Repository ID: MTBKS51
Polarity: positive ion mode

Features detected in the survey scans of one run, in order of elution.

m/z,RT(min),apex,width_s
399.982,0.92,7.4e1,3
177.040,0.92,7.3e1,3
1282.185,0.92,7.0e1,4
578.040,0.92,6.8e1,3
610.189,0.92,6.4e1,2
115.038,0.92,5.8e1,4
141.019,0.92,4.9e1,3
189.039,0.92,4.7e1,7
756.047,0.93,1.6e2,4
613.141,0.93,1.3e2,3
974.159,0.93,1.2e2,3
163.060,0.93,1.1e2,4
812.225,0.93,1.0e2,2
759.011,0.93,6.4e1,3
838.063,0.93,5.4e1,3
249.036,0.93,4.6e1,6
755.043,0.93,4.4e1,4
1047.146,0.94,1.1e2,3
233.057,0.94,9.1e1,4
667.101,0.94,8.8e1,4
1175.014,0.94,8.2e1,4
1049.152,0.94,6.2e1,3
1104.052,0.94,6.1e1,4
340.074,0.95,7.9e1,4
615.149,0.95,7.8e1,3
859.099,0.95,6.6e1,4
162.022,0.95,4.8e1,4
743.012,0.96,1.2e2,4
1102.025,0.96,9.7e1,3
832.910,0.96,7.5e1,4
516.995,0.96,1.1e2,4
515.061,0.96,7.0e1,3
572.091,0.96,5.0e1,5
265.014,0.96,4.9e1,6
383.995,0.97,6.1e1,5
571.859,0.97,4.8e1,5
516.989,1.00,1.0e2,6
263.086,1.02,4.2e1,4
230.989,1.03,1.0e2,16
494.998,1.04,7.4e1,10
397.030,1.07,4.2e1,9
263.081,1.08,5.6e1,6
179.049,1.16,4.9e1,6
332.990,1.17,6.6e1,9
157.013,1.17,5.1e1,17
113.963,1.17,4.2e1,16
332.987,1.18,6.3e1,7
333.996,1.19,5.1e1,8
435.947,1.23,5.4e1,6
543.110,1.23,1.4e2,4
177.038,1.24,4.9e1,5
141.017,1.25,6.1e1,6
182.030,1.32,7.0e1,2
147.073,1.32,4.3e1,7
277.025,1.33,1.5e2,9
130.085,1.33,1.3e2,2
337.077,1.33,6.2e1,4
162.074,1.33,5.2e1,2
115.038,1.33,5.0e1,3
146.092,1.33,4.9e1,2
307.069,1.34,5.5e1,4
318.035,1.34,1.0e2,9
113.964,1.36,7.7e1,7
346.040,1.41,7.8e1,6
133.031,1.43,9.9e1,8
104.052,1.43,4.2e1,8
615.149,1.45,1.5e2,6
162.020,1.45,1.2e2,9
311.089,1.45,7.2e1,8
251.064,1.45,5.8e1,8
308.587,1.46,1.4e2,4
251.067,1.46,7.2e1,4
291.058,1.46,5.4e1,7
340.074,1.47,1.2e2,9
721.022,1.47,8.0e1,4
721.012,1.48,8.3e1,5
1080.024,1.49,4.3e1,7
524.040,1.51,4.7e1,7
1023.104,1.51,9.0e1,7
304.034,1.51,6.1e1,6
1024.094,1.51,4.3e1,6
413.945,1.54,5.8e1,6
435.939,1.54,5.0e1,12
158.960,1.54,4.3e1,15
397.980,1.60,9.9e1,11
678.048,1.60,4.6e1,7
397.986,1.61,8.8e1,7
320.033,1.61,8.5e1,11
1054.023,1.61,6.0e1,7
575.996,1.62,9.8e1,7
413.951,1.62,7.3e1,7
810.920,1.62,5.0e1,11
334.992,1.62,4.8e1,6
302.062,1.62,4.7e1,7
677.047,1.62,1.6e2,8
719.047,1.62,6.1e1,8
757.002,1.62,5.5e1,8
679.045,1.62,5.3e1,8
1102.011,1.62,5.2e1,6
693.011,1.63,1.4e2,8
1052.024,1.63,1.1e2,7
287.965,1.63,1.1e2,9
663.052,1.63,9.9e1,8
692.004,1.63,7.7e1,9
319.038,1.63,6.4e1,11
661.063,1.64,4.6e1,3
304.038,1.67,9.5e1,6
413.945,1.67,6.7e1,5
130.048,1.68,1.4e2,13
228.962,1.70,5.5e1,3
228.966,1.71,5.7e1,8
211.962,1.72,6.0e1,6
256.123,1.74,4.3e1,4
286.087,1.80,5.7e1,3
128.951,1.80,4.3e1,10
141.957,1.81,1.1e2,26
173.138,1.83,9.3e1,5
482.092,1.87,7.6e1,6
349.080,1.87,5.6e1,5
101.022,1.87,4.9e1,5
312.121,1.88,1.2e2,3
355.063,1.88,7.9e1,4
241.151,1.88,7.9e1,9
346.041,1.88,5.7e1,3
136.073,1.89,8.8e1,5
298.560,1.89,4.7e1,2
166.070,1.90,7.9e1,5
113.022,1.90,4.9e1,3
313.028,1.90,4.7e1,4
170.041,1.93,4.8e1,3
286.084,1.96,7.1e1,5
263.030,1.96,4.5e1,4
265.080,1.97,8.9e1,6
449.206,1.97,6.5e1,7
176.034,1.97,5.1e1,5
176.038,1.98,5.3e1,6
268.100,1.98,5.1e1,5
138.090,2.00,8.3e1,5
412.148,2.00,1.0e2,5
473.195,2.00,8.6e1,4
241.150,2.01,6.7e1,10
307.079,2.01,6.0e1,4
149.043,2.02,5.1e1,6
164.072,2.03,1.5e2,5
148.050,2.03,7.9e1,4
180.067,2.03,4.9e1,4
116.070,2.04,8.3e1,4
152.056,2.04,8.0e1,4
392.102,2.06,6.8e1,4
102.126,2.06,4.2e1,5
140.032,2.08,6.8e1,3
919.258,2.08,4.7e1,8
613.171,2.09,5.5e1,4
141.958,2.11,1.1e2,46
158.001,2.14,7.9e1,27
342.131,2.16,1.5e2,3
229.152,2.17,4.9e1,6
286.086,2.18,1.1e2,4
444.155,2.19,4.4e1,3
361.131,2.22,5.0e1,3
318.037,2.22,5.4e1,4
319.039,2.23,7.0e1,5
229.104,2.23,6.1e1,4
303.076,2.24,6.1e1,6
307.089,2.24,4.6e1,3
306.093,2.25,9.3e1,3
347.005,2.25,4.6e1,7
132.047,2.26,6.8e1,6
613.161,2.27,4.4e1,4
254.157,2.27,8.2e1,4
286.136,2.30,7.1e1,5
325.130,2.34,4.8e1,5
227.069,2.38,1.6e2,4
381.050,2.38,7.7e1,4
415.005,2.39,9.3e1,2
117.036,2.39,8.8e1,4
163.040,2.39,8.0e1,4
381.054,2.39,7.1e1,4
183.968,2.39,5.6e1,4
508.138,2.39,5.5e1,4
552.155,2.40,9.2e1,3
197.043,2.40,5.2e1,4
164.068,2.41,1.4e2,3
192.060,2.41,8.4e1,3
530.136,2.41,6.0e1,3
508.130,2.41,4.9e1,5
514.139,2.42,1.3e2,2
343.034,2.42,7.0e1,3
358.994,2.43,6.3e1,4
125.022,2.44,9.0e1,4
322.104,2.44,7.0e1,4
143.035,2.44,4.3e1,5
247.124,2.45,7.6e1,4
138.053,2.45,5.3e1,5
223.052,2.46,5.0e1,6
128.950,2.49,6.3e1,76
310.073,2.49,5.2e1,2
109.027,2.50,7.2e1,4
599.138,2.50,5.7e1,3
327.040,2.51,1.5e2,4
